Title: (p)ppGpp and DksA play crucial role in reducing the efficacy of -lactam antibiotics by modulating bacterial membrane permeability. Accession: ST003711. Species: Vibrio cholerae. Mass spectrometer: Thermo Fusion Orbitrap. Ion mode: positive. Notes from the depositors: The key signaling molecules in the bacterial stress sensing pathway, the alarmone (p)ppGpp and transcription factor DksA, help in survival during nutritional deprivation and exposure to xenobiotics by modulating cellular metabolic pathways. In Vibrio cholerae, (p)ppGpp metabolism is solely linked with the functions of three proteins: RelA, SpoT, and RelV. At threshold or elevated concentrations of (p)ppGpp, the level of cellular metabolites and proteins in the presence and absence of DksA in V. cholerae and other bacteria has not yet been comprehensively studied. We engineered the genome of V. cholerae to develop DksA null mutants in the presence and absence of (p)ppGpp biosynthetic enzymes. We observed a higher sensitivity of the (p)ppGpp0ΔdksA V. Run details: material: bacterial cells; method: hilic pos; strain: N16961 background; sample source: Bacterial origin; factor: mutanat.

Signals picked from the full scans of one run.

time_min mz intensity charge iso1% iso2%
19.99 167.1543 2.5e4 - - -
19.99 398.6731 1.1e4 - - -
19.99 560.4707 1.0e4 - - -
19.99 600.5200 8.3e3 - - -
19.99 374.6860 8.2e3 - - -
19.99 390.6599 7.4e3 - - -
19.99 282.2792 6.6e3 - - -
19.99 558.4884 5.7e3 - - -
19.99 349.7332 5.6e3 - - -
20.02 153.1387 1.8e4 - - -
20.02 114.0663 5.8e3 - - -
20.05 172.9564 7.1e4 - - -
20.05 200.9966 6.2e4 - - -
20.05 215.0114 5.6e4 - - -
20.05 153.9790 5.1e4 - - -
20.05 195.0054 4.6e4 - - -
20.05 626.9433 4.5e4 - - -
20.05 310.9017 4.2e4 - - -
20.05 566.9222 4.0e4 1 43 13
20.05 603.9274 4.0e4 - - -
20.05 154.9774 3.1e4 - - -
20.05 607.9491 2.7e4 1 49 -
20.05 196.0039 2.4e4 - - -
20.05 174.9534 2.4e4 - - -
20.05 89.5069 2.1e4 - - -
20.05 314.6980 2.0e4 - - -
20.05 286.8572 2.0e4 - - -
20.05 198.0013 1.8e4 - - -
20.05 274.2741 1.8e4 - - -
20.05 111.9845 1.8e4 - - -
20.05 212.9247 1.8e4 - - -
20.05 360.7898 1.7e4 - - -
20.05 175.9852 1.7e4 - - -
20.05 156.9748 1.7e4 - - -
20.05 384.8344 1.6e4 - - -
20.05 338.7425 1.6e4 - - -
20.05 154.9902 1.5e4 - - -
20.05 362.7871 1.4e4 - - -
20.05 602.9437 1.3e4 - - -
20.05 113.9638 1.3e4 - - -
20.05 386.6337 1.1e4 - - -
20.05 294.9279 1.0e4 - - -
20.05 316.6952 1.0e4 - - -
20.05 171.9895 9.8e3 - - -
20.05 238.7683 9.6e3 - - -
20.05 372.6568 9.5e3 - - -
20.05 139.9880 9.4e3 - - -
20.05 169.9773 9.4e3 - - -
20.05 344.8160 9.1e3 - - -
20.05 408.8789 7.6e3 - - -
20.05 296.7271 6.6e3 - - -
20.05 298.7243 6.3e3 - - -
20.05 434.7227 6.0e3 - - -
20.05 98.0602 5.8e3 - - -
20.05 412.6753 5.6e3 - - -
20.07 240.7655 1.1e4 - - -
20.07 374.6540 7.2e3 - - -
20.10 684.2031 2.4e4 1 56 41
20.10 312.7010 1.1e4 - - -
20.13 202.1802 2.9e4 - - -
20.13 111.0918 1.2e4 - - -
20.13 628.5514 9.2e3 1 54 -
20.13 446.5895 6.6e3 - - -
20.13 448.5867 6.4e3 - - -
20.19 163.1230 1.5e4 - - -
20.19 320.7222 1.1e4 - - -
20.19 378.6810 7.9e3 - - -
20.19 500.6270 5.7e3 - - -
20.19 388.7202 5.5e3 - - -
20.22 758.2217 2.9e4 1 62 40
20.22 221.1107 2.6e4 - - -
20.22 244.7919 1.9e4 - - -
20.22 352.7620 6.8e3 - - -
20.22 618.4451 6.4e3 - - -
20.22 562.6272 6.2e3 - - -
20.22 460.6264 5.8e3 - - -
20.25 316.7274 1.6e4 - - -
20.25 376.6837 1.2e4 - - -
20.25 292.7979 7.1e3 - - -
20.25 204.2264 5.9e3 - - -
20.25 569.5337 5.3e3 - - -
20.28 326.7379 1.7e4 - - -
20.28 372.7463 6.1e3 - - -
20.28 647.4598 6.0e3 - - -
20.28 219.1744 5.9e3 - - -
20.31 386.6940 7.5e3 - - -
20.31 424.6968 6.6e3 - - -
20.31 426.6944 6.4e3 - - -
20.31 366.7306 5.4e3 - - -
20.34 304.2999 1.2e4 - - -
20.34 244.2636 7.0e3 - - -
20.34 269.8137 6.7e3 - - -
20.34 677.5119 5.6e3 - - -
20.34 302.7456 5.2e3 - - -
20.37 656.5825 1.1e4 - - -
20.37 174.9534 9.6e3 - - -
20.37 386.6337 8.5e3 - - -
20.37 833.2413 8.3e3 1 65 -
20.37 99.1170 5.8e3 - - -
20.40 570.9168 4.4e4 1 39 -
20.40 588.9274 3.9e4 1 31 -
20.40 258.2792 2.1e4 - - -
20.40 144.1384 1.7e4 - - -
20.40 388.6307 1.5e4 - - -
20.40 175.9852 1.1e4 - - -
20.40 200.0046 6.3e3 - - -
20.40 230.2479 6.0e3 - - -
20.40 450.6160 5.6e3 - - -
20.40 113.9638 5.2e3 - - -
20.43 374.6541 8.3e3 - - -
20.43 630.9379 8.2e3 - - -
20.43 474.6028 5.3e3 - - -
20.46 684.6139 6.8e3 - - -
20.49 198.0042 2.0e4 - - -
20.49 611.9434 1.9e4 1 44 -
20.49 832.2407 1.0e4 - - -
20.49 568.9222 9.0e3 - - -
20.49 249.1962 7.3e3 - - -
20.49 522.5196 6.4e3 - - -
20.49 456.6025 6.4e3 - - -
20.49 547.9009 6.0e3 - - -
20.49 286.2378 5.2e3 - - -
20.52 529.8901 7.0e3 - - -
20.52 370.6598 6.0e3 - - -
20.55 314.6979 1.9e4 - - -
20.55 586.9327 9.5e3 - - -
20.58 334.1122 2.1e4 - - -
20.58 268.2384 1.3e4 - - -
20.61 247.1806 1.3e4 - - -
20.61 98.5122 6.5e3 - - -
20.64 254.2227 3.0e4 - - -
20.64 89.5069 1.2e4 - - -
20.64 448.5867 8.4e3 - - -
20.64 195.1856 5.4e3 - - -
20.67 152.8883 6.9e3 - - -
20.67 112.0506 6.6e3 - - -
20.67 466.5583 5.9e3 - - -
20.67 496.4211 5.8e3 - - -
20.70 172.9564 3.2e4 - - -
20.70 240.2071 2.3e4 - - -
20.70 213.1961 1.5e4 - - -
20.70 464.5608 9.3e3 - - -
20.70 144.9822 8.8e3 - - -
20.70 203.0811 6.8e3 - - -
20.70 415.6499 6.2e3 - - -
20.70 538.4935 5.8e3 - - -
20.73 390.6280 1.2e4 - - -
20.73 446.5896 8.6e3 - - -
20.73 209.2013 6.3e3 - - -
20.73 540.4909 6.0e3 - - -
20.75 200.1839 6.2e3 - - -
20.75 86.0602 5.9e3 - - -
20.78 157.1700 7.3e3 - - -
20.78 343.7464 5.9e3 - - -
20.84 226.1914 4.6e4 1 16 -
20.84 364.7330 6.2e3 - - -
20.87 386.6940 7.1e3 - - -
20.87 246.7897 5.6e3 - - -
20.87 351.3299 5.5e3 - - -
20.87 136.0758 5.5e3 - - -
20.93 212.1182 1.2e4 - - -
20.96 185.1649 1.9e4 - - -
20.96 182.1904 1.8e4 - - -
20.96 462.5634 1.1e4 - - -
20.96 329.7646 5.4e3 - - -
21.02 180.1595 5.3e3 - - -
21.05 206.1540 9.4e3 - - -
21.05 532.5617 6.0e3 - - -
21.05 192.1747 5.7e3 - - -
21.05 152.8883 5.6e3 - - -
21.08 155.1543 9.0e3 - - -
21.08 663.4349 7.0e3 - - -
21.08 532.5325 6.7e3 - - -
21.08 284.7794 5.7e3 - - -
21.08 680.3976 5.6e3 - - -
21.11 212.1758 2.2e4 - - -
21.11 330.9488 6.4e3 - - -
21.11 112.0758 6.1e3 - - -
21.14 583.5103 6.3e3 - - -
21.14 717.3987 5.6e3 - - -
21.14 179.0638 5.4e3 - - -
21.20 331.7618 6.4e3 - - -
21.20 354.2259 6.3e3 - - -
21.23 246.1601 6.8e3 - - -
21.23 512.4158 5.2e3 - - -
21.26 198.1601 6.5e3 - - -
21.26 477.6295 6.4e3 - - -
21.26 329.7645 5.2e3 - - -
21.29 190.8233 6.7e3 - - -
21.29 910.3811 5.5e3 - - -
21.32 414.2153 6.4e3 - - -
21.32 99.1170 6.2e3 - - -
21.35 157.1336 7.0e3 - - -
21.38 318.1912 6.0e3 - - -
21.41 403.1108 7.6e3 - - -
21.43 192.1383 1.7e4 - - -
21.43 390.7289 6.3e3 - - -
21.46 606.4653 5.9e3 - - -
21.46 116.0707 5.5e3 - - -
21.46 133.0860 5.4e3 - - -
